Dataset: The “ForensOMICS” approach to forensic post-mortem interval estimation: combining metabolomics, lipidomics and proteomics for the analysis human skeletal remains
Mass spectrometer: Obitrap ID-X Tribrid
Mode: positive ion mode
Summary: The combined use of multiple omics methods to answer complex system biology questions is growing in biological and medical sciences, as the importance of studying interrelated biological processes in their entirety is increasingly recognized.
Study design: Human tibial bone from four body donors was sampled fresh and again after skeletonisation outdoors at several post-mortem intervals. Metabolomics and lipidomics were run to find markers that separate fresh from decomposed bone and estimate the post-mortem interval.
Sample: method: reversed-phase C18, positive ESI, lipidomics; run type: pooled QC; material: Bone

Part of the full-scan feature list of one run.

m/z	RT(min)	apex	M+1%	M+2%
469.394	9.55	5.7e5	-	-
883.701	9.56	2.2e6	50	-
798.682	9.56	8.7e5	-	-
621.896	9.56	6.3e5	-	-
363.312	9.56	6.2e5	-	-
842.027	9.56	6.1e5	-	-
727.528	9.56	5.5e5	-	-
525.045	9.56	5.2e5	-	-
537.678	9.57	9.4e5	-	-
593.552	9.57	5.7e5	-	-
849.700	9.57	5.5e5	-	-
939.807	9.58	1.4e6	-	-
839.677	9.58	8.5e5	-	-
593.600	9.58	7.2e5	-	-
910.721	9.59	2.0e6	-	-
799.684	9.59	1.2e6	-	-
841.717	9.59	1.1e6	65	-
581.704	9.59	7.2e5	-	-
564.073	9.59	6.7e5	-	-
557.446	9.59	6.5e5	-	-
634.615	9.60	2.2e6	46	-
616.604	9.60	8.5e5	-	-
931.638	9.60	6.4e5	-	-
738.626	9.60	6.3e5	-	-
680.584	9.60	5.0e5	-	-
695.483	9.61	5.0e5	-	-
1140.821	9.63	2.3e6	-	-
746.564	9.63	2.2e6	29	-
1184.847	9.63	2.1e6	58	27
924.142	9.63	2.1e6	-	-
908.705	9.63	1.8e6	-	-
1053.772	9.63	1.6e6	-	-
965.718	9.63	1.4e6	-	-
912.737	9.63	1.4e6	-	-
841.525	9.63	9.4e5	-	-
680.808	9.63	8.8e5	-	-
1142.827	9.63	8.6e5	-	-
1038.780	9.63	8.4e5	-	-
776.574	9.63	8.3e5	-	-
890.774	9.63	7.3e5	-	-
800.688	9.63	7.1e5	-	-
628.465	9.63	6.2e5	-	-
552.688	9.63	7.1e5	-	-
984.822	9.64	6.6e5	-	-
1002.833	9.64	6.0e5	-	-
598.421	9.64	5.5e5	-	-
784.667	9.65	2.2e6	68	-
608.599	9.65	1.7e6	41	-
969.774	9.65	1.4e6	-	-
798.002	9.65	9.0e5	-	-
749.541	9.65	6.2e5	-	-
926.801	9.66	1.7e6	-	-
812.693	9.66	1.7e6	28	-
968.813	9.66	1.6e6	-	-
1018.866	9.66	1.6e6	-	-
1141.825	9.66	1.5e6	-	-
796.667	9.66	1.5e6	46	-
782.688	9.66	1.5e6	43	-
945.653	9.66	1.4e6	-	-
865.690	9.66	1.1e6	59	-
1000.818	9.66	1.0e6	-	-
995.791	9.66	1.0e6	80	-
968.168	9.66	9.5e5	-	-
839.718	9.66	9.2e5	-	-
820.014	9.66	8.8e5	-	-
670.636	9.66	8.4e5	-	-
781.676	9.66	7.4e5	-	-
651.792	9.66	6.9e5	-	-
710.451	9.66	5.8e5	-	-
658.476	9.66	4.8e5	-	-
881.118	9.67	6.2e5	-	-
834.617	9.68	9.2e5	-	-
895.743	9.68	5.3e5	-	-
902.629	9.69	1.8e6	-	-
772.275	9.69	1.6e6	62	-
844.704	9.69	1.2e6	54	-
563.739	9.69	1.2e6	-	-
732.548	9.69	1.1e6	-	-
946.656	9.69	1.0e6	-	-
1019.869	9.69	1.0e6	-	-
665.798	9.69	1.0e6	-	-
872.738	9.69	1.0e6	85	-
836.698	9.69	9.8e5	-	-
909.625	9.69	9.0e5	-	-
584.438	9.69	8.5e5	-	-
932.139	9.69	8.4e5	-	-
823.076	9.69	8.1e5	-	-
672.527	9.69	8.0e5	-	-
727.529	9.69	7.4e5	-	-
801.064	9.69	7.3e5	-	-
927.805	9.69	7.2e5	-	-
601.472	9.69	7.2e5	-	-
1001.822	9.69	7.2e5	-	-
564.360	9.69	7.0e5	-	-
916.790	9.69	6.9e5	-	-
582.038	9.69	6.3e5	-	-
871.739	9.69	6.1e5	-	-
747.569	9.69	5.8e5	-	-
452.360	9.69	5.2e5	-	-
568.480	9.69	5.2e5	-	-
685.567	9.69	5.1e5	-	-
864.730	9.70	1.0e6	62	-
990.181	9.71	7.2e5	-	-
539.719	9.71	5.9e5	-	-
822.682	9.73	7.2e5	-	-
866.743	9.74	6.1e5	-	-
577.745	9.75	2.4e6	-	-
549.064	9.75	1.1e6	-	-
508.327	9.75	8.9e5	-	-
442.339	9.75	6.2e5	-	-
826.713	9.75	1.8e6	-	-
519.378	9.75	1.3e6	-	-
891.705	9.75	9.5e5	67	-
758.667	9.75	6.6e5	-	-
804.673	9.75	5.9e5	-	-
608.099	9.75	4.9e5	-	-
724.625	9.76	1.1e6	-	-
917.721	9.76	1.0e6	-	-
605.552	9.76	7.2e5	-	-
893.765	9.76	6.9e5	-	-
666.469	9.76	6.6e5	-	-
783.691	9.76	5.7e5	-	-
696.594	9.76	4.9e5	-	-
838.713	9.77	1.3e6	55	-
640.589	9.80	2.4e6	45	-
890.745	9.80	1.4e6	63	-
645.545	9.80	1.0e6	-	-
918.727	9.80	7.6e5	-	-
918.777	9.81	1.5e6	52	-
898.766	9.81	7.0e5	90	50
666.605	9.81	6.5e5	-	-
508.661	9.82	5.4e5	-	-
989.679	9.82	4.8e5	-	-
920.794	9.83	7.4e5	-	-
833.707	9.84	1.5e6	-	-
863.675	9.84	8.3e5	-	-
837.659	9.84	6.3e5	-	-
944.794	9.84	5.7e5	-	-
812.698	9.85	2.1e6	61	-
1011.863	9.85	1.8e6	-	-
964.781	9.85	1.2e6	97	-
884.738	9.85	1.1e6	-	-
967.801	9.85	1.0e6	-	-
892.760	9.85	1.0e6	-	-
1082.807	9.85	8.8e5	-	-
369.353	9.85	7.9e5	-	-
992.809	9.85	7.1e5	-	-
985.835	9.85	5.8e5	-	-
703.567	9.85	5.7e5	-	-
817.717	9.86	1.8e6	51	-
988.787	9.86	1.2e6	58	47
841.691	9.86	1.2e6	52	-
916.761	9.86	7.7e5	-	-
910.753	9.86	7.5e5	-	-
881.118	9.86	7.1e5	-	-
519.713	9.86	7.0e5	-	-
980.848	9.86	6.6e5	-	-
656.584	9.86	6.4e5	-	-
685.567	9.86	5.2e5	-	-
627.438	9.87	7.4e5	-	-
621.896	9.87	6.7e5	-	-
567.363	9.87	5.6e5	-	-
693.688	9.88	1.0e6	-	-
877.771	9.88	6.0e5	-	-
506.394	9.89	6.2e5	-	-
478.976	9.89	5.3e5	-	-
572.935	9.89	4.9e5	-	-
857.685	9.90	1.7e6	-	-
934.290	9.90	9.2e5	-	-
705.515	9.90	8.9e5	-	-
801.064	9.90	7.7e5	-	-
582.039	9.90	7.6e5	-	-
936.290	9.90	6.5e5	-	-
577.368	9.90	6.2e5	-	-
526.396	9.90	6.1e5	-	-
829.717	9.93	1.4e6	47	-
581.704	9.93	5.8e5	-	-
598.421	9.93	5.5e5	-	-
538.012	9.94	8.4e5	-	-
858.685	9.94	6.4e5	-	-
962.769	9.94	4.8e5	-	-
972.791	9.95	2.4e6	-	-
1036.876	9.95	1.9e6	70	31
987.785	9.95	1.7e6	-	-
1013.801	9.95	1.4e6	85	32
838.744	9.95	1.4e6	-	-
888.113	9.95	1.3e6	-	-
1126.832	9.95	1.2e6	-	-
848.735	9.95	1.1e6	-	-
508.327	9.95	9.8e5	-	-
874.752	9.95	9.6e5	58	-
967.667	9.95	9.3e5	-	-
996.871	9.95	8.3e5	-	-
627.103	9.95	7.5e5	-	-
950.727	9.95	7.4e5	-	-
989.679	9.95	7.0e5	-	-
981.794	9.95	6.1e5	-	-
1098.801	9.95	6.0e5	-	-
899.675	9.95	5.7e5	-	-
672.491	9.95	5.4e5	-	-
1186.854	9.95	5.2e5	-	-
514.392	9.95	5.2e5	-	-
727.529	9.95	4.9e5	-	-
910.126	9.96	7.8e5	-	-
938.784	9.97	7.4e5	-	-
523.337	9.98	5.9e5	-	-
577.368	9.98	5.0e5	-	-
768.673	9.99	1.8e6	63	-
666.468	9.99	6.2e5	-	-
552.687	9.99	5.6e5	-	-
696.594	9.99	5.1e5	-	-
862.674	10.00	4.9e5	-	-
810.719	10.02	1.1e6	-	-
867.705	10.03	2.1e6	57	-
728.678	10.03	1.6e6	46	-
1097.798	10.03	1.3e6	-	-
913.743	10.03	1.1e6	-	-
994.753	10.03	6.6e5	-	-
940.816	10.03	6.2e5	93	-
968.842	10.04	2.2e6	-	-
822.719	10.04	2.2e6	-	-
775.987	10.04	1.5e6	-	-
708.615	10.04	1.3e6	-	-
801.698	10.04	1.2e6	-	-
837.092	10.04	1.2e6	-	-
859.105	10.04	1.1e6	-	-
513.421	10.04	1.1e6	-	-
665.923	10.04	1.0e6	-	-
821.707	10.04	1.0e6	-	-
925.691	10.04	9.4e5	50	-
439.384	10.04	8.8e5	-	-
680.808	10.04	8.1e5	-	-
612.506	10.04	7.6e5	-	-
380.339	10.04	6.9e5	-	-
849.738	10.04	6.8e5	-	-
613.097	10.04	6.1e5	-	-
945.780	10.04	5.4e5	-	-
925.144	10.04	5.3e5	-	-
371.229	10.04	5.1e5	-	-
800.647	10.04	5.0e5	-	-
887.611	10.06	1.7e6	-	-
842.027	10.06	8.6e5	-	-
662.646	10.06	8.5e5	-	-
980.795	10.06	8.3e5	-	-
508.662	10.06	8.3e5	-	-
628.465	10.06	7.5e5	-	-
823.076	10.06	5.7e5	-	-
710.159	10.06	5.3e5	-	-
976.165	10.06	5.1e5	-	-
1020.881	10.07	2.3e6	65	-
835.723	10.07	2.1e6	-	-
954.776	10.07	1.8e6	-	-
997.807	10.07	1.7e6	76	-
823.723	10.07	1.5e6	-	-
892.792	10.07	1.1e6	-	-
951.707	10.07	8.2e5	-	-
799.644	10.07	6.4e5	-	-
969.847	10.07	5.7e5	-	-
912.733	10.08	2.0e6	-	-
651.792	10.08	7.1e5	-	-
734.631	10.09	8.4e5	-	-
493.652	10.09	5.6e5	-	-
621.896	10.10	6.0e5	-	-
924.142	10.12	2.2e6	-	-
865.598	10.12	2.0e6	59	-
880.617	10.12	2.0e6	-	-
636.782	10.12	2.0e6	-	-
1009.746	10.12	1.7e6	-	-
866.746	10.12	1.4e6	51	-
615.488	10.12	1.4e6	-	-
790.590	10.12	1.4e6	-	-
659.515	10.12	1.2e6	-	-
924.643	10.12	1.1e6	-	-
682.599	10.12	1.1e6	-	-
643.909	10.12	9.9e5	-	-
637.116	10.12	9.5e5	-	-
846.293	10.12	9.4e5	70	54
569.070	10.12	9.3e5	-	-
729.594	10.12	8.7e5	-	-
999.812	10.12	8.5e5	-	-
931.638	10.12	8.5e5	120	-
469.394	10.12	8.4e5	-	-
1038.780	10.12	8.3e5	-	-
881.118	10.12	7.9e5	-	-
557.446	10.12	7.8e5	-	-
745.588	10.12	7.7e5	-	-
672.492	10.12	7.1e5	-	-
986.837	10.12	7.0e5	-	-
863.538	10.12	6.7e5	-	-
672.527	10.12	6.7e5	-	-
596.714	10.12	6.5e5	-	-
1054.774	10.12	6.4e5	-	-
363.312	10.12	6.3e5	-	-
749.542	10.12	6.1e5	-	-
568.480	10.12	6.1e5	-	-
1012.194	10.12	6.0e5	-	-
641.779	10.12	5.9e5	-	-
903.747	10.12	5.9e5	-	-
968.671	10.12	5.7e5	-	-
845.089	10.12	5.6e5	-	-
1186.854	10.12	5.4e5	-	-
602.946	10.12	5.1e5	-	-
683.502	10.12	5.0e5	-	-
894.773	10.13	1.1e6	-	-
624.630	10.13	1.0e6	50	-
612.428	10.13	9.6e5	-	-
817.692	10.13	6.5e5	-	-
705.515	10.13	5.4e5	-	-
885.552	10.13	5.3e5	-	-
642.447	10.15	5.1e5	-	-
843.708	10.16	2.0e6	69	-
668.657	10.17	1.6e6	57	-
921.796	10.17	1.1e6	-	-
839.675	10.17	5.0e5	-	-
661.490	10.17	4.9e5	-	-
596.380	10.18	4.8e5	-	-
893.766	10.20	1.6e6	-	-
897.716	10.20	6.2e5	-	-
863.538	10.20	5.2e5	-	-
920.792	10.21	2.0e6	-	-
658.613	10.23	1.7e6	47	-
622.106	10.23	1.6e6	-	-
598.421	10.23	5.3e5	-	-
918.775	10.24	1.9e6	70	-
549.064	10.24	1.1e6	-	-
1008.306	10.24	9.8e5	-	-
708.514	10.24	8.3e5	49	-
850.750	10.24	6.1e5	-	-
793.567	10.24	5.3e5	-	-
946.809	10.25	1.5e6	75	-
797.500	10.25	1.3e6	-	-
1009.308	10.25	1.2e6	66	-
985.827	10.25	6.7e5	-	-
903.132	10.25	6.3e5	-	-
978.835	10.25	5.9e5	-	-
408.370	10.25	5.7e5	-	-
1007.290	10.25	5.5e5	-	-
923.731	10.25	4.8e5	-	-
622.775	10.25	4.8e5	-	-
642.113	10.26	6.7e5	-	-
671.464	10.27	5.6e5	-	-
621.896	10.28	8.1e5	-	-
537.678	10.28	7.8e5	-	-
666.468	10.28	5.4e5	-	-
422.386	10.28	5.3e5	-	-
877.770	10.29	8.6e5	-	-
523.337	10.29	8.0e5	-	-
687.936	10.29	8.8e5	-	-
859.701	10.29	8.0e5	-	-
504.369	10.29	6.6e5	102	-
596.379	10.29	5.8e5	-	-
611.389	10.29	4.8e5	-	-
583.746	10.30	8.5e5	-	-
641.779	10.30	7.4e5	-	-
926.800	10.30	5.9e5	-	-
452.360	10.30	5.7e5	-	-
539.720	10.30	5.1e5	-	-
891.706	10.31	1.8e6	55	-
876.766	10.31	1.4e6	-	-
865.690	10.31	1.2e6	63	-
902.782	10.31	1.2e6	-	-
562.536	10.31	1.0e6	47	-
917.721	10.31	9.9e5	61	-
713.012	10.31	9.2e5	-	-
982.810	10.31	9.0e5	86	-
647.461	10.31	8.9e5	-	-
923.774	10.31	6.6e5	-	-
582.039	10.31	6.6e5	-	-
1054.775	10.31	5.5e5	-	-
901.689	10.31	5.2e5	-	-
1010.859	10.32	1.1e6	45	-
552.353	10.32	1.0e6	-	-
976.819	10.32	7.7e5	-	-
967.808	10.32	7.6e5	-	-
1098.801	10.32	6.4e5	-	-
699.597	10.32	5.4e5	-	-
820.601	10.32	5.3e5	-	-
925.791	10.32	4.8e5	-	-
903.786	10.34	8.2e5	-	-
581.704	10.35	5.2e5	-	-
927.708	10.41	1.1e6	43	-
726.642	10.42	1.1e6	48	-
1170.859	10.42	1.1e6	-	-
698.610	10.42	9.5e5	-	-
975.842	10.42	7.7e5	-	-
953.723	10.42	7.6e5	-	-
680.600	10.42	5.6e5	-	-
695.483	10.42	5.3e5	-	-
1186.854	10.42	4.9e5	-	-
968.670	10.43	6.3e5	-	-
676.662	10.43	6.1e5	60	-
685.618	10.43	5.8e5	-	-
651.791	10.43	6.4e5	-	-
838.750	10.45	1.9e6	50	-
830.733	10.45	1.2e6	33	-
684.616	10.45	1.1e6	-	-
954.726	10.45	8.0e5	-	-
910.627	10.45	7.2e5	-	-
712.683	10.45	6.4e5	-	-
673.497	10.45	5.0e5	-	-
